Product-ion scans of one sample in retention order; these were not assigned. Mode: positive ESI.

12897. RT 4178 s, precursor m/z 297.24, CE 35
Ion m/z,I
279.235,100
277.139,1
261.082,6
259.324,2
257.103,1
256.131,1
251.123,2
242.874,3
239.186,11
237.151,2
223.060,1
209.137,1
203.149,1
196.999,4
194.064,1
183.057,2
181.034,2
153.011,4
146.904,1
132.916,2
119.055,2
108.962,1
100.943,1
95.016,1

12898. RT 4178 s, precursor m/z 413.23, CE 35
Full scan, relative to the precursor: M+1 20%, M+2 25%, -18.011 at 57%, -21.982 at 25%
Ion m/z,I
397.252,7
395.209,100
393.378,2
377.446,3
355.003,5
353.205,11
345.246,5
341.217,14
339.299,4
338.349,2
327.220,6
325.186,20
318.359,7
313.303,17
311.138,5
299.176,12
297.102,16
296.181,2
291.286,5
285.163,16
283.207,9
271.286,4
269.321,15
265.235,5
261.279,3
255.190,9
240.986,4
240.069,3
227.130,15
226.100,4
223.254,4
219.149,2
213.196,6
198.074,3
183.782,3
157.027,2

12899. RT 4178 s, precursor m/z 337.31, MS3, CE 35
Ion m/z,I
319.403,100
309.304,12
307.512,3
301.491,7
295.670,4
294.958,6
293.347,2
281.436,2
278.949,3
264.925,2
261.207,8
253.012,10
247.065,10
243.072,6
241.081,7
239.004,4
237.308,3
231.322,9
227.057,10
219.231,7
215.138,3
213.103,3
211.066,8
194.996,10
187.283,8
180.979,7
173.087,3
171.110,8
161.119,2
159.203,6
157.059,4
152.946,2
147.021,2
145.052,13
143.140,5
131.109,4

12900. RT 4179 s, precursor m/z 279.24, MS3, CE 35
Ion m/z,I
263.007,17
261.198,100
251.181,7
249.238,9
243.213,35
237.362,40
236.289,3
235.517,11
233.246,13
222.950,15
221.426,69
219.267,18
204.895,8
203.137,27
190.009,9
188.884,3
185.482,12
183.001,57
177.050,8
175.086,12
165.128,16
163.126,5
161.031,19
152.891,16
148.915,23
141.067,30
137.084,23
135.057,47
118.879,15
109.201,26
107.170,4
91.203,6
85.041,8

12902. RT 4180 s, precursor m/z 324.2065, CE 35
Ion m/z,I
306.244,1
268.236,100
249.566,1
212.239,3

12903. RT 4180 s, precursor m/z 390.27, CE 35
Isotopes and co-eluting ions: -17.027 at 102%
Ion m/z,I
380.841,8
373.226,25
372.251,18
359.117,19
355.156,50
349.353,4
341.269,100
339.339,2
337.377,5
333.329,2
332.106,4
330.351,2
326.398,3
313.191,6
309.001,6
305.337,2
275.075,2
255.305,1
222.868,2
194.980,1
165.195,1
149.154,6

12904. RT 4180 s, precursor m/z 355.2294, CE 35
Ion m/z,I
346.340,2
338.304,2
337.243,100
327.271,2
319.356,3
313.729,37
295.289,2
273.292,1
271.101,1
267.220,3
253.020,3
247.021,1
243.227,2
219.051,1
172.942,2
161.187,1
135.044,2

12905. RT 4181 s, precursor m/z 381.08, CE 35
Ion m/z,I
364.906,29
363.047,100
351.093,4
346.378,4
341.998,10
339.949,15
334.371,7
331.365,6
324.367,6
323.305,16
317.173,20
281.139,5
268.320,10
252.837,7
241.278,7
239.165,29
121.104,26

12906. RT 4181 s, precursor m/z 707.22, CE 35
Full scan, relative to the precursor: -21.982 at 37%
Ion m/z,I
688.275,11
669.630,6
665.944,21
663.068,2
650.035,4
644.948,2
643.433,4
601.268,3
570.314,8
521.116,18
445.077,5
393.386,3
365.246,100
342.125,4

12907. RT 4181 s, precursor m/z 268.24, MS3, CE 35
Ion m/z,I
252.213,6
212.137,100

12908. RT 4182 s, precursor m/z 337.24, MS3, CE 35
Ion m/z,I
319.298,100
309.323,19
306.621,3
301.175,8
295.329,31
289.842,3
283.086,4
269.181,3
267.125,15
265.060,4
261.017,11
255.186,13
253.289,2
251.349,6
243.221,18
241.091,2
237.334,7
231.197,6
201.087,9
195.001,3
191.261,5
187.241,2
179.096,6
173.199,13
151.169,8
145.025,19
135.017,6
121.223,3
119.003,3
116.145,6
110.861,8

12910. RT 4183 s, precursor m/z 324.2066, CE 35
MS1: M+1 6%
Ion m/z,I
268.235,100
212.158,2

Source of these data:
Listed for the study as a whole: food metagenome, blank sample
Instrument: LTQ-FT (Thermo Fisher Scientific)
Sample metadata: organism: food metagenome; food: Yogurt
Dataset: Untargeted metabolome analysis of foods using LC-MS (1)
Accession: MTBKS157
